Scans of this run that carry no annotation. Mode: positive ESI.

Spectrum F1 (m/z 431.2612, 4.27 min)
s [> 20 %]: m/z 431.2612
m [5–20 %]: m/z 109.0646
w [≤ 5 %]: m/z 89.0574 / 105.0741 / 109.0264 / 109.0983 / 121.1015 / 125.0945 / 136.9381 / 139.0829 / 147.0444 / 177.0967 / 193.1173 / 194.1019 / 197.1366 / 205.1200 / 220.1319 / 225.1596 / 266.1370 / 269.1550 / 283.0956 / 283.1613 / 290.2095 / 295.2092 / 325.6715 / 341.0774 / 371.2305 / 373.2524 / 377.2252 / 377.2693 / 395.2913 / 412.2718 / 415.2359 / 429.1834 / 429.2254 / 429.5246

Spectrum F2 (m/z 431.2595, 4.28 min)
s [> 20 %]: m/z 431.2587
m [5–20 %]: m/z 153.0909 / 227.1292 / 317.1660 / 377.2682 / 395.2790 / 429.2400
w [≤ 5 %]: m/z 117.0668 / 121.1016 / 123.1119 / 127.0731 / 133.0637 / 143.1097 / 145.0679 / 147.0774 / 155.1246 / 160.1007 / 194.1888 / 211.0902 / 233.1303 / 249.1483 / 253.1776 / 269.1551 / 279.1468 / 295.2238 / 297.0574 / 312.2023 / 315.1492 / 319.0271 / 330.2216 / 333.1743 / 374.9677 / 383.1237 / 414.2585 / 424.1774 / 429.2753

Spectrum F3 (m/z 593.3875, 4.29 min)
s [> 20 %]: m/z 593.3871
m [5–20 %]: m/z 590.3843 / 591.3242
w [≤ 5 %]: m/z 153.0892 / 169.0838 / 181.0684 / 193.1562 / 215.1447 / 251.1279 / 264.1642 / 275.1671 / 278.1857 / 307.1594 / 321.1363 / 327.1790 / 337.1877 / 345.1985 / 351.2157 / 354.1556 / 358.1996 / 363.2164 / 373.2253 / 391.2112 / 392.1866 / 435.2383 / 475.2190 / 477.2429 / 545.3016 / 545.3446 / 561.3463 / 573.2864 / 574.3121 / 574.3657 / 576.9520 / 577.3771 / 590.3376

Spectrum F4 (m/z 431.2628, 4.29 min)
s [> 20 %]: m/z 431.2603
m [5–20 %]: m/z 377.2784 / 378.2759 / 429.2237 / 429.2513 / 429.2901
w [≤ 5 %]: m/z 97.0631 / 126.0592 / 133.1055 / 134.1038 / 139.1114 / 141.0895 / 145.0767 / 151.0713 / 153.0909 / 175.1118 / 209.1236 / 221.0770 / 224.0601 / 225.1199 / 231.1809 / 236.1281 / 239.1413 / 240.1831 / 241.1485 / 264.1053 / 264.1433 / 279.1558 / 294.1703 / 359.2805 / 397.2100 / 399.2383 / 411.1963 / 415.2480 / 417.1854 / 423.1630

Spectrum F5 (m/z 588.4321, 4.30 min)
s [> 20 %]: m/z 99.0419 / 117.0923 / 131.0759 / 145.0964 / 159.0612 / 167.0654 / 184.0718 / 188.1160 / 191.1147 / 199.1070 / 210.1236 / 225.1308 / 229.1403 / 232.1584 / 233.1756 / 241.1595 / 265.1562 / 277.1818 / 285.0154 / 297.1601 / 365.1719 / 427.1432 / 478.2892 / 491.2666 / 534.3176 / 535.3444 / 537.3280 / 551.3157 / 571.2705 / 571.3387 / 571.4087 / 572.2896 / 574.3187 / 585.3267 / 586.3258 / 588.4318

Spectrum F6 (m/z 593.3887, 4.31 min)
s [> 20 %]: m/z 591.3122 / 593.3854
m [5–20 %]: m/z 591.3470
w [≤ 5 %]: m/z 109.0238 / 111.0809 / 127.0696 / 127.1095 / 143.1055 / 167.0722 / 175.1434 / 176.0757 / 213.1084 / 219.2044 / 227.1342 / 247.1282 / 255.3106 / 281.1404 / 284.1105 / 299.1052 / 319.1910 / 337.2279 / 347.1418 / 351.1614 / 367.1772 / 393.2235 / 397.1525 / 407.2032 / 419.2412 / 430.2504 / 433.2424 / 519.3076 / 555.3519 / 557.3330 / 575.3056 / 590.3323 / 590.4448

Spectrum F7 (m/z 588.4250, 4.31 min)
s [> 20 %]: m/z 87.0466 / 118.0929 / 123.0725 / 127.1143 / 143.1046 / 151.1115 / 171.0987 / 181.0492 / 211.1108 / 223.0974 / 229.1800 / 245.1375 / 246.1487 / 269.2065 / 334.1436 / 339.1341 / 343.1181 / 351.2168 / 355.2144 / 380.2339 / 385.1880 / 385.2140 / 409.2077 / 425.2128 / 452.3102 / 553.3340 / 568.3109 / 571.3021 / 571.3849 / 572.3069 / 572.4108 / 585.3331 / 586.2697 / 586.2953 / 586.3571 / 588.4297

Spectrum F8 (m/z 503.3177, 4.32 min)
s [> 20 %]: m/z 503.3190
m [5–20 %]: m/z 501.2919
w [≤ 5 %]: m/z 99.0446 / 135.0899 / 155.0714 / 163.1146 / 165.0859 / 171.0987 / 173.0918 / 173.1120 / 175.0253 / 190.1376 / 209.1493 / 219.1465 / 225.1298 / 227.1292 / 229.1283 / 245.1402 / 263.1562 / 285.1172 / 291.2043 / 299.1440 / 307.1464 / 415.2480 / 447.2711 / 453.2589 / 467.2666 / 469.2474 / 481.2623 / 482.2989 / 484.3064 / 487.2304 / 487.2954 / 487.3309 / 494.7828 / 501.2478

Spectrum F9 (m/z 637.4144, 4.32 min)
s [> 20 %]: m/z 635.3588 / 637.4144
m [5–20 %]: m/z 377.2359 / 635.2229 / 635.3051 / 635.3961
w [≤ 5 %]: m/z 141.0945 / 149.1273 / 155.1033 / 211.1330 / 237.1467 / 249.0704 / 251.1338 / 295.1324 / 301.0829 / 307.1844 / 309.1990 / 314.1418 / 317.2143 / 335.1881 / 342.2177 / 348.1752 / 351.2060 / 351.2392 / 449.1037 / 463.3040 / 493.2711 / 502.8382 / 554.1539 / 578.3529 / 591.5662 / 620.3403 / 622.8047 / 634.3287 / 634.4613 / 635.2676

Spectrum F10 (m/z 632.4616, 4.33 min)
s [> 20 %]: m/z 113.0587 / 121.0627 / 143.0852 / 150.0891 / 159.0795 / 170.0498 / 177.0610 / 180.1232 / 183.1072 / 183.1386 / 201.0593 / 208.9557 / 213.1097 / 277.1813 / 317.1770 / 347.1839 / 349.1954 / 350.1946 / 363.2115 / 364.1671 / 365.2221 / 375.2234 / 383.2059 / 399.1343 / 427.2055 / 442.2049 / 489.2757 / 545.3008 / 563.2260 / 575.3257 / 595.3370 / 616.4338 / 629.2758 / 629.3397 / 630.3294 / 632.4700

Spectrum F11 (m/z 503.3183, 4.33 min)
s [> 20 %]: m/z 503.3174
m [5–20 %]: m/z 117.0884 / 501.2779
w [≤ 5 %]: m/z 93.0685 / 109.0636 / 121.1001 / 123.1191 / 145.0925 / 149.0933 / 187.1430 / 227.1286 / 234.1881 / 236.1673 / 241.1096 / 241.1413 / 245.1380 / 253.1279 / 261.1830 / 283.1541 / 301.2043 / 329.2448 / 383.2121 / 391.1591 / 399.2119 / 454.2530 / 465.2790 / 471.2647 / 483.3483 / 485.2097 / 485.3010 / 486.3000 / 487.3470 / 490.2709 / 500.2712 / 501.2201 / 501.3181

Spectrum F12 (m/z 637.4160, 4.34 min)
s [> 20 %]: m/z 635.3762 / 637.4134
m [5–20 %]: m/z 133.0934 / 165.0874 / 183.0977 / 227.1203 / 267.1572 / 293.1969 / 307.1650 / 333.1873 / 377.1909 / 415.2337 / 471.2760 / 634.3608 / 635.3072
w [≤ 5 %]: m/z 118.0928 / 143.1031 / 163.0685 / 167.0682 / 197.0518 / 206.1163 / 218.0695 / 251.1286 / 337.1169 / 341.1206 / 351.2116 / 395.1310 / 431.2484 / 456.2345 / 526.2393 / 548.7100 / 563.3285 / 617.3013 / 620.3768 / 623.2996 / 635.2209
